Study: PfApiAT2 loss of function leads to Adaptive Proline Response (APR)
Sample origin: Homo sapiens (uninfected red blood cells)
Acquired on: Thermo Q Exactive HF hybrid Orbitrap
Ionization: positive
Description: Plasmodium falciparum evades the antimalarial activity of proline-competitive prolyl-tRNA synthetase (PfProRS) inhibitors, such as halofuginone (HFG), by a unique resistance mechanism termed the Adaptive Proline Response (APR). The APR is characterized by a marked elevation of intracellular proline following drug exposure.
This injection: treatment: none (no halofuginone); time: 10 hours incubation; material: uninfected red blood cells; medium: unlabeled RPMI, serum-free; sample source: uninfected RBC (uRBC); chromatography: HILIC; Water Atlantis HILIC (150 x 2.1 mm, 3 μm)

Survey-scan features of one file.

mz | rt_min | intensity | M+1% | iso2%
294.140 | 3.16 | 3.2e5 | 10 | -
118.065 | 3.17 | 6.1e5 | - | -
174.051 | 3.18 | 2.1e6 | 6 | -
74.352 | 3.18 | 3.9e5 | - | -
363.237 | 3.20 | 3.8e5 | - | -
186.213 | 3.20 | 2.9e5 | - | -
74.096 | 3.21 | 1.9e6 | - | -
118.065 | 3.22 | 6.2e5 | - | -
318.135 | 3.22 | 3.7e5 | - | -
220.118 | 3.23 | 9.3e5 | - | -
102.128 | 3.28 | 4.0e5 | - | -
118.065 | 3.28 | 6.1e5 | - | -
123.081 | 3.29 | 3.6e5 | - | -
686.176 | 3.29 | 3.2e5 | - | -
152.070 | 3.30 | 3.8e5 | - | -
186.215 | 3.30 | 3.1e5 | - | -
685.173 | 3.31 | 8.4e5 | - | -
186.213 | 3.31 | 3.2e5 | - | -
108.081 | 3.34 | 1.1e6 | - | -
687.171 | 3.35 | 2.9e5 | 41 | -
186.213 | 3.35 | 3.6e5 | - | -
118.065 | 3.36 | 6.1e5 | - | -
186.218 | 3.36 | 7.6e5 | 6 | -
214.085 | 3.36 | 3.4e5 | - | -
347.123 | 3.37 | 1.8e6 | 19 | 3
212.164 | 3.37 | 1.8e6 | - | -
102.128 | 3.38 | 4.4e5 | - | -
114.092 | 3.40 | 1.3e6 | - | -
108.081 | 3.40 | 1.0e6 | - | -
114.092 | 3.42 | 1.4e6 | - | -
186.213 | 3.42 | 4.1e5 | - | -
186.215 | 3.45 | 3.8e5 | - | -
355.063 | 3.47 | 4.7e5 | - | -
732.182 | 3.47 | 5.8e5 | - | -
152.070 | 3.47 | 4.0e5 | - | -
118.065 | 3.48 | 5.7e5 | - | -
114.092 | 3.49 | 1.6e6 | - | -
124.087 | 3.50 | 2.2e6 | - | -
678.175 | 3.50 | 2.3e6 | - | -
731.179 | 3.51 | 1.5e6 | - | -
108.081 | 3.51 | 1.4e6 | - | -
80.049 | 3.51 | 6.4e5 | - | -
124.087 | 3.55 | 1.7e6 | - | -
733.177 | 3.55 | 5.2e5 | - | -
679.178 | 3.55 | 9.2e5 | - | -
186.215 | 3.55 | 5.1e5 | - | -
123.081 | 3.56 | 4.2e5 | - | -
187.218 | 3.57 | 2.5e5 | - | -
714.152 | 3.58 | 3.1e5 | - | -
81.053 | 3.59 | 3.8e5 | - | -
186.213 | 3.60 | 5.0e5 | - | -
124.087 | 3.61 | 1.6e6 | - | -
186.213 | 3.61 | 5.5e5 | - | -
74.096 | 3.65 | 2.7e6 | - | -
108.081 | 3.65 | 1.7e6 | - | -
187.218 | 3.65 | 2.7e5 | - | -
124.087 | 3.65 | 1.8e6 | - | -
250.987 | 3.67 | 1.5e6 | 4 | -
265.003 | 3.69 | 6.1e5 | - | -
187.218 | 3.69 | 2.9e5 | - | -
124.087 | 3.70 | 2.7e6 | - | -
186.230 | 3.70 | 4.9e5 | - | -
186.213 | 3.71 | 6.3e5 | - | -
130.159 | 3.71 | 2.4e6 | - | -
170.081 | 3.72 | 1.1e6 | - | -
74.096 | 3.73 | 2.2e6 | - | -
123.056 | 3.75 | 1.0e6 | - | -
100.076 | 3.76 | 3.2e5 | - | -
662.201 | 3.76 | 2.6e5 | - | -
187.218 | 3.77 | 3.2e5 | - | -
123.056 | 3.77 | 1.1e6 | - | -
699.164 | 3.78 | 4.0e5 | - | -
334.326 | 3.78 | 2.5e5 | - | -
718.203 | 3.78 | 6.2e5 | - | -
187.218 | 3.79 | 3.3e5 | - | -
666.203 | 3.80 | 3.7e5 | - | -
665.200 | 3.82 | 1.5e6 | - | -
717.200 | 3.82 | 1.5e6 | - | -
123.056 | 3.82 | 1.3e6 | - | -
186.215 | 3.82 | 8.5e5 | - | -
700.171 | 3.82 | 5.6e5 | - | -
719.198 | 3.82 | 5.6e5 | 38 | -
187.218 | 3.82 | 3.5e5 | - | -
655.135 | 3.84 | 3.6e5 | - | -
671.155 | 3.85 | 3.7e5 | - | -
651.144 | 3.85 | 1.7e6 | - | -
653.142 | 3.85 | 5.6e5 | - | -
104.107 | 3.85 | 2.6e5 | - | -
108.081 | 3.86 | 2.1e6 | - | -
80.049 | 3.86 | 2.3e6 | - | -
618.155 | 3.86 | 1.5e6 | - | -
186.213 | 3.86 | 8.7e5 | - | -
334.326 | 3.86 | 3.5e5 | - | -
186.233 | 3.86 | 3.0e5 | - | -
187.218 | 3.87 | 3.8e5 | - | -
80.049 | 3.87 | 1.9e6 | - | -
656.129 | 3.87 | 3.2e5 | - | -
89.060 | 3.88 | 2.6e5 | - | -
108.081 | 3.89 | 2.2e6 | - | -
80.049 | 3.89 | 1.5e6 | - | -
123.056 | 3.89 | 1.2e6 | 10 | -
654.130 | 3.89 | 8.8e5 | - | -
186.215 | 3.89 | 8.2e5 | - | -
619.158 | 3.89 | 6.2e5 | - | -
74.096 | 3.93 | 2.1e6 | - | -
125.090 | 3.94 | 3.2e5 | - | -
204.086 | 3.95 | 4.5e5 | - | -
296.114 | 3.95 | 3.7e5 | - | -
348.107 | 3.95 | 2.6e5 | 24 | -
108.081 | 3.96 | 2.6e6 | - | -
118.065 | 3.96 | 7.5e5 | - | -
131.162 | 3.98 | 4.5e5 | - | -
302.070 | 3.99 | 5.6e5 | - | -
245.095 | 3.99 | 2.7e5 | - | -
334.283 | 3.99 | 2.5e5 | - | -
187.218 | 4.00 | 4.6e5 | - | -
651.144 | 4.00 | 1.5e6 | 60 | 28
669.179 | 4.00 | 1.2e6 | 52 | 30
338.341 | 4.00 | 8.4e5 | 24 | -
104.107 | 4.00 | 4.1e5 | - | -
697.209 | 4.00 | 3.7e5 | 41 | -
614.180 | 4.00 | 2.9e5 | 59 | -
74.096 | 4.01 | 2.9e6 | - | -
186.213 | 4.01 | 1.0e6 | - | -
144.982 | 4.02 | 3.7e5 | - | -
151.096 | 4.03 | 1.2e6 | - | -
108.081 | 4.04 | 2.5e6 | - | -
334.326 | 4.05 | 5.4e5 | - | -
89.060 | 4.05 | 2.8e5 | - | -
139.050 | 4.06 | 2.6e5 | - | -
186.213 | 4.07 | 1.1e6 | - | -
334.293 | 4.07 | 5.5e5 | - | -
187.218 | 4.07 | 5.4e5 | - | -
550.628 | 4.08 | 2.8e5 | 45 | -
650.181 | 4.09 | 2.3e6 | - | -
703.184 | 4.09 | 7.5e5 | - | -
336.052 | 4.09 | 3.5e5 | - | -
686.156 | 4.09 | 3.5e5 | - | -
652.186 | 4.09 | 3.2e5 | - | -
74.096 | 4.11 | 2.8e6 | - | -
651.184 | 4.11 | 9.1e5 | - | -
186.235 | 4.11 | 2.6e5 | - | -
334.326 | 4.12 | 5.0e5 | - | -
704.187 | 4.12 | 3.8e5 | - | -
685.148 | 4.12 | 3.7e5 | - | -
705.181 | 4.12 | 3.7e5 | - | -
83.576 | 4.13 | 3.1e5 | - | -
109.084 | 4.14 | 3.0e5 | - | -
86.095 | 4.16 | 2.9e5 | - | -
214.180 | 4.18 | 1.2e6 | - | -
187.218 | 4.18 | 5.9e5 | - | -
232.190 | 4.19 | 2.6e5 | - | -
122.081 | 4.19 | 2.5e5 | - | -
74.096 | 4.20 | 2.7e6 | - | -
186.233 | 4.21 | 5.6e5 | - | -
334.337 | 4.21 | 3.3e5 | - | -
186.213 | 4.22 | 1.3e6 | - | -
187.218 | 4.22 | 6.9e5 | - | -
653.141 | 4.22 | 3.1e5 | - | -
654.147 | 4.22 | 2.7e5 | - | -
80.948 | 4.23 | 3.9e5 | - | -
83.576 | 4.24 | 3.7e5 | - | -
196.126 | 4.24 | 2.8e5 | - | -
125.090 | 4.25 | 2.8e5 | - | -
159.030 | 4.26 | 3.3e5 | - | -
186.213 | 4.26 | 1.5e6 | - | -
187.218 | 4.26 | 7.3e5 | - | -
335.292 | 4.27 | 2.5e5 | - | -
669.179 | 4.28 | 1.4e6 | 39 | -
651.144 | 4.28 | 1.0e6 | - | -
338.341 | 4.28 | 5.0e5 | 24 | -
614.179 | 4.28 | 4.2e5 | - | -
653.141 | 4.28 | 4.1e5 | - | -
104.107 | 4.28 | 2.8e5 | - | -
334.331 | 4.29 | 8.8e5 | - | -
652.151 | 4.29 | 8.2e5 | - | -
340.046 | 4.29 | 6.9e5 | - | -
446.053 | 4.29 | 5.8e5 | - | -
444.056 | 4.29 | 4.5e5 | - | -
83.576 | 4.29 | 4.1e5 | - | -
713.064 | 4.29 | 3.5e5 | - | -
187.221 | 4.29 | 3.1e5 | - | -
711.068 | 4.29 | 2.7e5 | - | -
187.218 | 4.30 | 6.4e5 | - | -
298.096 | 4.30 | 5.5e5 | - | -
145.049 | 4.30 | 3.4e5 | - | -
86.096 | 4.31 | 3.2e5 | - | -
186.213 | 4.35 | 1.6e6 | - | -
186.233 | 4.35 | 6.5e5 | - | -
334.337 | 4.35 | 4.0e5 | - | -
314.091 | 4.36 | 5.1e5 | 18 | -
617.178 | 4.37 | 2.3e6 | - | -
214.081 | 4.38 | 2.5e5 | - | -
114.092 | 4.39 | 3.4e5 | - | -
338.341 | 4.40 | 4.1e5 | 23 | -
187.218 | 4.40 | 8.2e5 | - | -
104.107 | 4.40 | 2.4e5 | - | -
186.214 | 4.41 | 1.6e6 | - | -
85.028 | 4.43 | 8.5e5 | - | -
146.980 | 4.43 | 4.2e5 | - | -
